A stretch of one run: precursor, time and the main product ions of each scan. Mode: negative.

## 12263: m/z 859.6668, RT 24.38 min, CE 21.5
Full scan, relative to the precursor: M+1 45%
71.108   100; 74.863   19; 80.584   19; 147.573   23; 407.661   22; 451.258   26; 586.283   23

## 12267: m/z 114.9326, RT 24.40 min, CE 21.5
68.994   48; 69.019   4; 71.049   5; 97.930   10; 99.924   45; 114.933   100

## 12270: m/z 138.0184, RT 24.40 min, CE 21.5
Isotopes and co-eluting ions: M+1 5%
108.020   10; 138.018   100

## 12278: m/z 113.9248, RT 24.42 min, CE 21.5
59.049   3; 68.994   100; 69.998   82; 97.930   8; 113.925   70

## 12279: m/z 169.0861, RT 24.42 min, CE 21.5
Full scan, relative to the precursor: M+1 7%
71.049   14; 71.102   6; 71.104   8; 87.004   5; 118.915   5; 125.059   6; 125.096   100; 138.123   5; 169.085   30

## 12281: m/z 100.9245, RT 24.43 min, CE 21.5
70.928   16; 100.925   100

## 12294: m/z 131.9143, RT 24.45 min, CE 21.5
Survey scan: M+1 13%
83.943   1; 99.924   6; 100.932   5; 115.919   100; 116.928   1

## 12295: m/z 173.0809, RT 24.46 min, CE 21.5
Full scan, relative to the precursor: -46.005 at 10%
51.014   8; 59.012   8; 99.925   12; 111.080   58; 116.927   16; 129.878   9; 140.849   7; 173.081   100

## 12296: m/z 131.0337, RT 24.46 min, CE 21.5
71.104   27; 85.064   14; 87.044   31; 99.924   39; 113.023   9; 113.925   100; 131.034   10

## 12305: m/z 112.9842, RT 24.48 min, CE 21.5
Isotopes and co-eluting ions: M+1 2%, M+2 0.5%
59.049   1; 68.994   100; 112.984   11

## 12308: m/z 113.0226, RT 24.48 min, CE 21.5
59.049   1; 68.994   100

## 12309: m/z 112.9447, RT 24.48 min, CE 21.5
59.049   1; 68.994   100

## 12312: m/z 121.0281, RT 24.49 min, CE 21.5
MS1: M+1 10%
56.810   3; 65.729   3; 69.526   19; 69.530   28; 79.111   3; 93.834   3; 97.265   3; 121.028   100

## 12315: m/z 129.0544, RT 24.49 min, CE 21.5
71.099   34; 71.106   100; 85.028   56; 99.924   70; 129.054   34

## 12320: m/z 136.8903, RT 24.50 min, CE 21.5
93.033   13; 93.044   6; 136.890   100

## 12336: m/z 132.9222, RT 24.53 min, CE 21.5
100.932   7; 115.919   100; 116.920   4; 132.922   20

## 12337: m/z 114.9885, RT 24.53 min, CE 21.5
57.999   2; 68.994   29; 70.056   2; 97.930   12; 99.924   100; 112.939   2; 114.988   4

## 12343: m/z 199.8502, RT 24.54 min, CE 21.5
70.910   17; 99.924   16; 156.895   4; 199.850   100

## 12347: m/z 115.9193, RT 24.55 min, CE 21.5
99.924   12; 115.919   100

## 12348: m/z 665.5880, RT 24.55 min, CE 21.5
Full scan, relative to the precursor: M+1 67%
55.899   1; 71.049   3; 73.952   1; 73.956   6; 197.006   1; 197.846   1; 426.779   1; 467.843   1; 485.430   1; 621.598   6; 624.200   1; 665.588   100

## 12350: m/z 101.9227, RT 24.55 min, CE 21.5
57.033   5; 67.003   5; 70.083   49; 75.912   5; 75.992   5; 99.924   78; 101.923   100

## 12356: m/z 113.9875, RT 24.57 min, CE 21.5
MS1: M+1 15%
59.049   3; 68.994   100; 69.998   79; 97.930   13; 113.988   20

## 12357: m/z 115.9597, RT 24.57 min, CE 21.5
69.785   20; 99.924   100; 115.961   5

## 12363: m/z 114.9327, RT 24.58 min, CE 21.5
53.021   2; 64.035   1; 68.994   20; 92.984   1; 97.930   8; 99.924   55; 114.933   100

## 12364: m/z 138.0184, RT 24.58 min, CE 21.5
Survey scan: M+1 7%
60.010   4; 70.961   20; 108.020   9; 138.018   100

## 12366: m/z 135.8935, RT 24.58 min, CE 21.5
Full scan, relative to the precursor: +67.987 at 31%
51.810   4; 63.064   4; 70.632   28; 70.636   8; 80.646   4; 83.764   4; 106.503   4; 135.893   100

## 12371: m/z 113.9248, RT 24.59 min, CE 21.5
57.033   1; 59.049   2; 68.994   92; 69.998   67; 97.930   13; 109.904   1; 113.925   100

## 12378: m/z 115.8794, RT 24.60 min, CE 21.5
71.105   7; 99.924   100; 115.879   6

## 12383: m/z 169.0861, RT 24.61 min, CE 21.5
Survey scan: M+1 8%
66.938   5; 69.980   55; 71.049   5; 83.049   7; 125.096   100; 169.086   37

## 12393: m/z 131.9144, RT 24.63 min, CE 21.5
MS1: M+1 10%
86.864   2; 99.924   10; 100.932   6; 115.919   100

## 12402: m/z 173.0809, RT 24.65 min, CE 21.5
60.977   7; 65.037   8; 66.925   9; 111.080   56; 123.932   9; 129.878   13; 173.081   100

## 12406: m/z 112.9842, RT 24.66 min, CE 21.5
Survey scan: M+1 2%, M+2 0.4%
59.049   1; 68.994   100; 70.836   1; 112.984   10

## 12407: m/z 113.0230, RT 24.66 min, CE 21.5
59.049   1; 68.994   100

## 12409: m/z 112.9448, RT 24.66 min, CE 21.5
59.049   2; 68.994   100

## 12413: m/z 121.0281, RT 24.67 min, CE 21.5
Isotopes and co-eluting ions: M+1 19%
51.367   3; 61.084   3; 66.553   3; 70.200   30; 80.697   3; 107.681   3; 121.028   100

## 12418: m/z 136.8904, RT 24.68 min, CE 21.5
93.033   11; 93.044   4; 103.933   2; 136.890   100

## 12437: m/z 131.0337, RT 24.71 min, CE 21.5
85.064   12; 87.044   31; 99.924   51; 113.925   100; 131.034   10

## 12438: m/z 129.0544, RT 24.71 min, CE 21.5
62.919   25; 70.958   60; 70.962   100; 85.028   40; 96.933   24; 99.924   59

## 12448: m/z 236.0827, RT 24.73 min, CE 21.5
66.082   11; 91.930   26; 103.919   27; 107.925   12; 160.884   10; 174.008   25; 176.024   75; 178.040   100; 198.230   11; 203.941   25; 204.940   29; 221.756   11; 236.082   39

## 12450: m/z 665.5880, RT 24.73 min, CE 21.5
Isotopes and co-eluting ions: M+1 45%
73.956   4; 117.974   2; 621.598   7; 644.042   3; 665.587   100

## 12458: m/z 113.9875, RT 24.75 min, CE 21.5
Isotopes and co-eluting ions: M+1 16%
57.033   4; 59.049   3; 68.994   100; 69.998   94; 71.098   2; 71.106   8; 97.930   17; 113.988   20

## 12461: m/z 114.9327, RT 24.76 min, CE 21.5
68.994   26; 88.910   2; 97.930   12; 99.924   57; 114.933   100

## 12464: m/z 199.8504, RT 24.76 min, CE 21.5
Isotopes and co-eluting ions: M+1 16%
70.465   22; 97.268   4; 99.924   20; 112.574   3; 156.894   4; 199.850   100

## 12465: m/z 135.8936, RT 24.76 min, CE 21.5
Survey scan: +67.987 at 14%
57.304   4; 60.785   4; 62.108   5; 65.058   4; 69.123   4; 70.430   34; 74.203   4; 97.269   7; 107.423   4; 113.628   4; 122.850   5; 135.893   100

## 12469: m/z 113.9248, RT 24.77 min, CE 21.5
54.038   2; 57.033   2; 59.049   2; 68.994   83; 69.998   66; 94.866   2; 97.930   9; 113.925   100

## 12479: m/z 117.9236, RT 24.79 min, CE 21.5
71.101   1; 85.937   1; 91.002   1; 99.924   65; 100.924   8; 101.923   2; 117.927   100

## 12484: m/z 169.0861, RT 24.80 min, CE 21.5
69.920   6; 70.083   47; 70.087   10; 71.049   19; 125.059   8; 125.096   100; 169.086   37

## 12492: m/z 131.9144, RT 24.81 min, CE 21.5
99.924   8; 100.932   5; 115.919   100; 128.110   1

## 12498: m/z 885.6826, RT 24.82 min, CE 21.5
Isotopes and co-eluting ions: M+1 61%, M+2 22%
67.881   65; 120.021   68; 313.003   100; 377.656   89

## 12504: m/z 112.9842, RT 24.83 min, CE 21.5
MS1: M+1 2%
59.049   1; 68.994   100; 112.984   9

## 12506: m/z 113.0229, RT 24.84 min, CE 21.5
59.049   2; 68.994   100

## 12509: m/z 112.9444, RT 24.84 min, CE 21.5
59.049   2; 68.994   100

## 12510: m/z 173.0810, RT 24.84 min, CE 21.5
59.012   12; 69.981   7; 71.100   8; 71.102   8; 111.080   53; 116.927   11; 129.878   15; 167.044   8; 173.081   100

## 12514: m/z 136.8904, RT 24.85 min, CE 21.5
68.916   2; 93.033   14; 93.044   8; 136.890   100

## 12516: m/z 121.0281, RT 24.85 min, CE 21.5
71.097   3; 71.104   10; 104.927   3; 121.028   100

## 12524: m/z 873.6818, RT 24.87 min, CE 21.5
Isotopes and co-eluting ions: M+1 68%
71.105   100; 81.011   27; 86.983   29; 138.144   34; 269.896   30; 372.429   31; 426.704   28; 461.329   29; 774.690   31; 845.624   32

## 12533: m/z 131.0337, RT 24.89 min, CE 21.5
69.931   20; 69.935   88; 85.064   14; 87.044   37; 99.924   40; 113.925   100; 131.034   17

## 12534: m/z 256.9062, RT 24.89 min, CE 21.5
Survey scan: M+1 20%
54.481   4; 63.398   4; 71.105   9; 71.108   15; 71.860   4; 95.319   4; 135.321   5; 183.733   5; 198.864   100

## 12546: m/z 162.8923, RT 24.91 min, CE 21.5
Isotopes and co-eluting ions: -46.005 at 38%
87.109   4; 99.924   4; 116.938   4; 118.923   5; 118.991   21; 119.048   6; 162.892   100

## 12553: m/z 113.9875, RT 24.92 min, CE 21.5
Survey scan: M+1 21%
57.033   3; 59.049   5; 68.994   100; 69.998   83; 70.091   19; 71.012   2; 97.930   11; 113.988   20

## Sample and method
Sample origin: Solanum lycopersicum
Mass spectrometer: Thermo Q Exactive Plus Orbitrap
Treatment: control (no waterlogging)
Method: C30 reversed phase, negative mode
Material: roots
Strain: Moneymaker
Extract: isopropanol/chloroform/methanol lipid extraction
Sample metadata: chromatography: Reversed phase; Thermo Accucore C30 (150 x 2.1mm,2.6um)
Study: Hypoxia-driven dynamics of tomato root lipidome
